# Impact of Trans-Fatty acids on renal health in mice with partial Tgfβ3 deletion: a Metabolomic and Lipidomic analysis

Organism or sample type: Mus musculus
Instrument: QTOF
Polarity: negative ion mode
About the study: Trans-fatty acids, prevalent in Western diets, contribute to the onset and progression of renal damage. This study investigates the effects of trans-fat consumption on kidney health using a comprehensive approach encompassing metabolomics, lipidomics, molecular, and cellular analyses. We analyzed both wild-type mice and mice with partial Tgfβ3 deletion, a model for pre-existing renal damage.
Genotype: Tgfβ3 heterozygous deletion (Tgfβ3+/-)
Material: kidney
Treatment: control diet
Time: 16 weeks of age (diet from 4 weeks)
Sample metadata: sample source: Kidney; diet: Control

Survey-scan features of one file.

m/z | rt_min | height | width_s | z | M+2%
243.889 | 3.23 | 9.2e2 | 119 | - | -
180.900 | 3.25 | 1.4e3 | 61 | - | -
206.988 | 3.27 | 3.4e3 | 36 | - | -
365.237 | 3.27 | 2.5e3 | 8 | 1 | -
533.024 | 3.27 | 1.6e3 | 209 | - | -
180.917 | 3.27 | 1.5e3 | 84 | - | -
256.012 | 3.27 | 9.7e2 | 104 | - | -
438.297 | 3.28 | 1.4e3 | 10 | 1 | -
642.398 | 3.28 | 1.1e3 | 14 | - | -
616.363 | 3.30 | 9.8e2 | 13 | - | -
158.943 | 3.30 | 8.7e2 | 156 | - | -
152.902 | 3.32 | 1.3e3 | 23 | - | -
194.922 | 3.32 | 9.4e2 | 11 | - | -
432.279 | 3.37 | 1.4e3 | 7 | - | -
554.346 | 3.37 | 1.3e3 | 16 | 1 | -
376.951 | 3.38 | 8.8e2 | 124 | - | -
295.228 | 3.38 | 8.7e2 | 14 | - | -
297.244 | 3.40 | 1.4e3 | 12 | - | -
464.163 | 3.42 | 9.3e2 | 13 | - | -
225.004 | 3.42 | 8.5e2 | 58 | - | -
474.192 | 3.43 | 2.4e3 | 9 | 1 | -
389.194 | 3.43 | 9.5e2 | 17 | - | -
445.239 | 3.45 | 1.1e3 | 8 | - | -
409.262 | 3.47 | 1.4e3 | 9 | - | -
592.361 | 3.48 | 9.8e2 | 18 | - | -
522.284 | 3.50 | 1.5e3 | 36 | - | -
352.856 | 3.50 | 1.5e3 | 6 | - | -
340.985 | 3.52 | 8.8e2 | 115 | - | -
548.298 | 3.52 | 8.8e2 | 9 | - | -
118.940 | 3.53 | 8.9e2 | 168 | - | -
466.330 | 3.55 | 1.2e3 | 17 | 1 | -
146.957 | 3.57 | 1.3e3 | 9 | - | -
158.893 | 3.57 | 9.1e2 | 58 | - | -
530.287 | 3.57 | 8.8e2 | 12 | - | -
249.979 | 3.58 | 1.2e3 | 73 | - | -
218.983 | 3.58 | 8.6e2 | 150 | - | -
236.952 | 3.62 | 1.1e3 | 34 | - | -
464.310 | 3.62 | 9.2e2 | 13 | - | -
551.086 | 3.63 | 1.1e3 | 96 | - | -
453.289 | 3.63 | 8.7e2 | 7 | - | -
500.208 | 3.65 | 2.6e3 | 8 | - | -
569.366 | 3.65 | 2.4e3 | 15 | - | -
151.923 | 3.67 | 1.3e3 | 263 | - | -
806.216 | 3.68 | 1.3e3 | 15 | 1 | -
180.899 | 3.68 | 1.2e3 | 31 | - | -
352.860 | 3.70 | 1.3e3 | 15 | - | -
256.935 | 3.72 | 1.1e3 | 43 | - | -
511.304 | 3.72 | 1.0e3 | 12 | - | -
248.964 | 3.72 | 9.8e2 | 24 | - | -
299.259 | 3.75 | 8.5e2 | 15 | - | -
457.190 | 3.78 | 1.5e3 | 14 | - | -
463.209 | 3.80 | 2.5e3 | 9 | 1 | -
504.182 | 3.80 | 2.3e3 | 8 | - | -
610.373 | 3.80 | 2.0e3 | 10 | 1 | -
461.215 | 3.80 | 1.4e3 | 10 | - | -
666.218 | 3.80 | 1.1e3 | 6 | - | -
395.221 | 3.82 | 3.3e3 | 9 | 1 | -
473.164 | 3.82 | 1.7e3 | 9 | - | -
518.162 | 3.82 | 1.6e3 | 9 | - | -
489.207 | 3.82 | 1.6e3 | 8 | - | -
625.232 | 3.82 | 1.4e3 | 10 | 1 | -
262.859 | 3.82 | 9.0e2 | 117 | - | -
611.261 | 3.82 | 8.6e2 | 8 | - | -
580.234 | 3.83 | 2.1e3 | 10 | 1 | -
578.283 | 3.83 | 1.3e3 | 10 | 1 | -
616.285 | 3.83 | 1.0e3 | 10 | - | -
475.228 | 3.83 | 9.6e2 | 6 | - | -
570.280 | 3.85 | 8.8e2 | 13 | - | -
500.208 | 3.87 | 3.2e3 | 9 | 1 | -
465.208 | 3.87 | 2.7e3 | 8 | 1 | -
490.177 | 3.87 | 2.0e3 | 8 | 1 | 36
433.191 | 3.87 | 1.9e3 | 10 | 1 | -
642.218 | 3.87 | 1.4e3 | 8 | 1 | -
471.255 | 3.87 | 1.2e3 | 9 | - | -
484.133 | 3.87 | 9.3e2 | 10 | - | -
579.228 | 3.87 | 9.2e2 | 11 | - | -
196.037 | 3.87 | 8.9e2 | 10 | - | -
450.298 | 3.87 | 8.9e2 | 17 | - | -
439.209 | 3.88 | 3.5e3 | 8 | 1 | 80
371.220 | 3.88 | 3.4e3 | 9 | 1 | -
494.161 | 3.88 | 3.0e3 | 9 | 1 | -
449.163 | 3.88 | 2.9e3 | 8 | 1 | 26
470.159 | 3.88 | 2.7e3 | 9 | 1 | -
437.212 | 3.88 | 2.4e3 | 9 | 1 | -
413.212 | 3.88 | 2.3e3 | 10 | 1 | -
389.209 | 3.88 | 1.4e3 | 10 | - | -
347.221 | 3.88 | 1.4e3 | 10 | - | -
466.166 | 3.88 | 1.3e3 | 8 | - | -
427.228 | 3.88 | 1.2e3 | 7 | - | -
417.213 | 3.88 | 1.2e3 | 10 | - | -
439.135 | 3.88 | 1.1e3 | 8 | - | -
568.195 | 3.88 | 1.1e3 | 9 | - | -
508.213 | 3.88 | 1.0e3 | 8 | - | -
446.155 | 3.88 | 9.6e2 | 8 | - | -
411.212 | 3.88 | 9.4e2 | 8 | - | -
529.205 | 3.88 | 8.8e2 | 8 | - | -
482.147 | 3.88 | 8.8e2 | 6 | - | -
451.228 | 3.90 | 1.3e3 | 8 | - | -
618.216 | 3.90 | 1.2e3 | 9 | - | -
284.268 | 3.90 | 9.6e2 | 13 | - | -
456.182 | 3.92 | 2.5e3 | 7 | - | -
425.164 | 3.92 | 1.9e3 | 9 | - | -
409.191 | 3.92 | 1.2e3 | 8 | - | -
552.368 | 3.92 | 1.1e3 | 20 | - | -
292.985 | 3.95 | 1.0e3 | 7 | - | -
620.331 | 4.05 | 1.5e3 | 18 | - | -
713.285 | 4.05 | 9.1e2 | 17 | 1 | -
415.220 | 4.07 | 1.0e3 | 5 | - | -
636.350 | 4.08 | 2.7e3 | 18 | 1 | -
281.968 | 4.08 | 8.9e2 | 40 | - | -
349.242 | 4.12 | 1.1e3 | 10 | - | -
363.928 | 4.13 | 1.2e3 | 20 | - | -
255.942 | 4.17 | 9.4e2 | 55 | - | -
180.900 | 4.18 | 1.1e3 | 33 | - | -
150.914 | 4.18 | 9.3e2 | 21 | - | -
506.325 | 4.20 | 1.2e3 | 11 | - | -
430.048 | 4.22 | 1.2e3 | 91 | - | -
376.951 | 4.22 | 9.6e2 | 25 | - | -
225.917 | 4.27 | 1.1e3 | 195 | - | -
206.988 | 4.28 | 3.3e3 | 21 | - | -
329.249 | 4.28 | 1.2e3 | 8 | - | -
409.273 | 4.32 | 2.0e3 | 24 | 1 | -
327.187 | 4.32 | 1.0e3 | 16 | - | -
473.283 | 4.35 | 2.4e3 | 16 | 1 | -
299.259 | 4.35 | 1.1e3 | 13 | - | -
241.058 | 4.35 | 9.4e2 | 67 | - | -
389.213 | 4.38 | 3.3e3 | 11 | - | -
594.217 | 4.38 | 2.2e3 | 11 | 1 | 29
403.228 | 4.38 | 2.1e3 | 9 | 1 | -
355.158 | 4.38 | 1.7e3 | 8 | - | -
391.135 | 4.38 | 1.2e3 | 12 | - | -
510.161 | 4.38 | 1.1e3 | 11 | - | -
356.165 | 4.38 | 1.0e3 | 9 | - | -
381.106 | 4.38 | 9.9e2 | 10 | - | -
418.165 | 4.38 | 9.6e2 | 11 | - | -
491.245 | 4.38 | 9.1e2 | 7 | - | -
401.163 | 4.40 | 3.2e3 | 11 | 1 | 31
365.209 | 4.40 | 2.3e3 | 8 | 1 | -
384.162 | 4.40 | 2.2e3 | 9 | 1 | -
385.190 | 4.40 | 2.2e3 | 12 | 1 | -
481.205 | 4.40 | 1.6e3 | 9 | - | -
422.153 | 4.40 | 1.2e3 | 10 | - | -
467.190 | 4.40 | 1.2e3 | 9 | - | -
437.231 | 4.40 | 1.1e3 | 12 | - | -
357.171 | 4.40 | 1.1e3 | 15 | - | -
363.213 | 4.40 | 1.1e3 | 8 | - | -
313.181 | 4.40 | 1.0e3 | 13 | - | -
455.207 | 4.40 | 9.5e2 | 12 | - | -
441.191 | 4.40 | 9.3e2 | 7 | - | -
565.263 | 4.40 | 9.2e2 | 11 | - | -
656.397 | 4.40 | 8.6e2 | 5 | - | -
323.221 | 4.42 | 3.2e3 | 8 | 1 | -
442.167 | 4.42 | 1.3e3 | 10 | 1 | -
152.901 | 4.42 | 1.0e3 | 47 | - | -
520.198 | 4.42 | 9.1e2 | 11 | - | -
460.212 | 4.43 | 1.3e3 | 12 | 1 | -
436.132 | 4.43 | 1.2e3 | 9 | - | -
377.229 | 4.43 | 1.2e3 | 8 | - | -
463.232 | 4.43 | 1.1e3 | 13 | - | -
437.268 | 4.47 | 3.0e3 | 40 | 1 | -
546.281 | 4.50 | 1.9e3 | 50 | - | -
152.995 | 4.50 | 1.4e3 | 46 | - | -
305.248 | 4.50 | 1.4e3 | 8 | - | -
248.081 | 4.53 | 1.1e3 | 16 | - | -
594.377 | 4.53 | 1.1e3 | 20 | 1 | -
623.216 | 4.55 | 1.1e3 | 40 | - | -
146.958 | 4.58 | 1.2e3 | 16 | - | -
352.860 | 4.60 | 1.4e3 | 42 | - | -
152.899 | 4.60 | 1.0e3 | 21 | - | -
255.944 | 4.63 | 8.8e2 | 9 | - | -
532.302 | 4.65 | 8.8e2 | 11 | - | -
502.224 | 4.68 | 2.4e3 | 9 | 1 | -
248.964 | 4.72 | 1.0e3 | 78 | - | -
292.981 | 4.72 | 9.2e2 | 49 | - | -
180.916 | 4.73 | 1.2e3 | 17 | - | -
451.283 | 4.78 | 2.6e3 | 21 | - | -
256.954 | 4.78 | 1.6e3 | 139 | - | -
256.934 | 4.78 | 1.3e3 | 36 | - | -
352.867 | 4.78 | 1.0e3 | 9 | - | -
119.010 | 4.87 | 8.6e2 | 20 | - | -
463.289 | 4.87 | 8.6e2 | 14 | - | -
472.177 | 4.88 | 1.7e3 | 11 | - | -
225.005 | 4.88 | 1.1e3 | 87 | - | -
443.224 | 4.90 | 2.1e3 | 10 | 1 | -
620.233 | 4.90 | 1.4e3 | 9 | - | -
652.103 | 4.90 | 1.0e3 | 111 | - | -
429.244 | 4.90 | 1.0e3 | 11 | - | -
417.225 | 4.92 | 2.9e3 | 11 | 1 | -
415.227 | 4.92 | 2.0e3 | 18 | 1 | -
458.198 | 4.93 | 2.2e3 | 11 | 1 | -
427.179 | 4.93 | 2.0e3 | 10 | - | -
349.237 | 4.93 | 1.7e3 | 12 | - | -
411.206 | 4.93 | 1.6e3 | 11 | - | -
391.224 | 4.93 | 9.7e2 | 11 | - | -
241.059 | 4.93 | 8.6e2 | 36 | - | -
473.274 | 4.97 | 3.5e3 | 8 | 1 | -
482.166 | 4.98 | 1.9e3 | 10 | - | -
447.271 | 4.98 | 1.9e3 | 9 | - | -
570.211 | 4.98 | 1.7e3 | 10 | 1 | -
484.164 | 4.98 | 1.1e3 | 10 | - | -
